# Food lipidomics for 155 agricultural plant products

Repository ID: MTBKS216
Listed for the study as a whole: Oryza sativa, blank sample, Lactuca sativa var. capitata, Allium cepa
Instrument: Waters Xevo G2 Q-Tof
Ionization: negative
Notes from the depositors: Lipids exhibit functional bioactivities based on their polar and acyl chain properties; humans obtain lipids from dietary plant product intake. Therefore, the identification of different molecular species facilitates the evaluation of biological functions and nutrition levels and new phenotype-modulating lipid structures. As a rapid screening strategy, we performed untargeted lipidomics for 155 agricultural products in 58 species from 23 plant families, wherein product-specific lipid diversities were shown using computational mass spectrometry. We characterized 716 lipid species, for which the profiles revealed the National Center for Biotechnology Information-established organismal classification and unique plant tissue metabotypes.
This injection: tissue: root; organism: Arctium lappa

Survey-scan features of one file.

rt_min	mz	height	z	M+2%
6.38	882.626	2.0e2	-	-
6.38	1083.784	1.6e2	-	-
6.38	757.442	1.4e2	-	-
6.38	107.021	1.4e2	-	-
6.38	320.711	2.4e2	-	-
6.39	197.808	4.1e2	-	-
6.39	763.455	1.4e2	-	-
6.39	841.670	3.5e2	-	-
6.39	697.471	2.7e2	-	-
6.39	485.284	1.8e2	-	-
6.39	815.416	1.7e2	-	-
6.39	1104.735	3.8e2	-	-
6.39	144.878	2.0e2	-	-
6.40	1125.704	2.5e2	-	-
6.40	1075.752	1.8e2	-	-
6.40	187.939	1.8e2	-	-
6.41	142.882	2.8e2	-	-
6.41	674.468	1.7e2	-	-
6.42	738.659	5.0e2	-	-
6.42	755.653	4.2e2	1	-
6.42	914.683	3.4e2	-	-
6.42	197.802	2.6e2	-	-
6.42	1074.750	1.5e2	-	-
6.42	1090.756	5.0e2	-	-
6.42	137.032	1.8e2	-	-
6.43	756.441	2.0e2	-	-
6.43	123.057	1.9e2	-	-
6.43	187.943	1.5e2	-	-
6.43	731.627	1.4e2	-	-
6.44	791.393	2.1e2	-	-
6.44	673.480	3.2e2	-	-
6.44	123.054	2.8e2	-	-
6.44	758.449	2.4e2	-	-
6.45	320.718	1.6e2	-	-
6.45	1441.944	4.1e2	-	-
6.45	100.933	2.4e2	-	-
6.45	136.051	1.7e2	-	-
6.46	870.609	4.9e2	-	-
6.46	195.810	3.0e2	-	-
6.46	691.434	2.6e2	-	-
6.46	884.642	1.7e2	-	-
6.46	854.647	1.5e2	-	-
6.47	109.042	5.2e2	-	-
6.47	197.808	4.5e2	-	-
6.47	134.035	1.9e2	-	-
6.47	884.629	2.4e2	-	-
6.47	125.035	1.6e2	-	-
6.48	1031.779	4.4e2	-	-
6.48	871.618	4.1e2	-	-
6.49	802.556	2.0e2	-	-
6.49	195.805	3.8e2	-	-
6.49	158.978	2.7e2	-	-
6.49	106.037	1.6e2	-	-
6.50	697.481	5.5e2	1	-
6.50	791.414	3.1e2	-	-
6.50	791.426	3.2e2	-	-
6.50	1442.928	3.0e2	-	-
6.50	137.027	1.8e2	-	-
6.50	216.906	2.0e2	-	-
6.50	320.717	1.9e2	-	-
6.50	914.670	1.6e2	-	-
6.50	813.397	1.5e2	-	-
6.51	670.463	2.5e2	-	-
6.51	127.049	2.3e2	-	-
6.51	199.804	2.6e2	-	-
6.52	1032.773	5.0e2	-	-
6.52	691.439	3.5e2	-	-
6.52	322.709	3.3e2	-	-
6.52	756.431	2.8e2	-	-
6.53	855.661	3.4e2	-	-
6.53	219.844	3.4e2	-	-
6.53	1006.757	2.7e2	-	-
6.53	134.033	2.2e2	-	-
6.53	1441.907	2.0e2	-	-
6.54	758.470	1.9e2	-	-
6.55	694.458	4.4e2	-	-
6.55	162.840	1.5e2	-	-
6.55	691.440	3.3e2	-	-
6.55	699.487	2.8e2	-	-
6.55	123.057	2.0e2	-	-
6.55	698.474	2.1e2	-	-
6.56	195.809	3.0e2	-	-
6.56	197.812	2.7e2	-	-
6.56	1444.914	1.5e2	-	-
6.56	1031.756	1.4e2	-	-
6.57	187.941	2.4e2	-	-
6.58	870.615	4.8e2	-	-
6.58	769.428	2.5e2	-	-
6.58	694.440	2.1e2	-	-
6.58	1466.896	1.4e2	-	-
6.58	174.953	2.0e2	-	-
6.58	197.807	2.6e2	-	-
6.58	884.630	2.0e2	-	-
6.59	142.884	1.5e2	-	-
6.59	1443.923	5.3e2	-	-
6.60	231.931	2.8e2	-	-
6.60	793.431	4.4e2	-	-
6.60	195.808	3.4e2	-	-
6.60	194.930	2.1e2	-	-
6.61	197.798	2.5e2	-	-
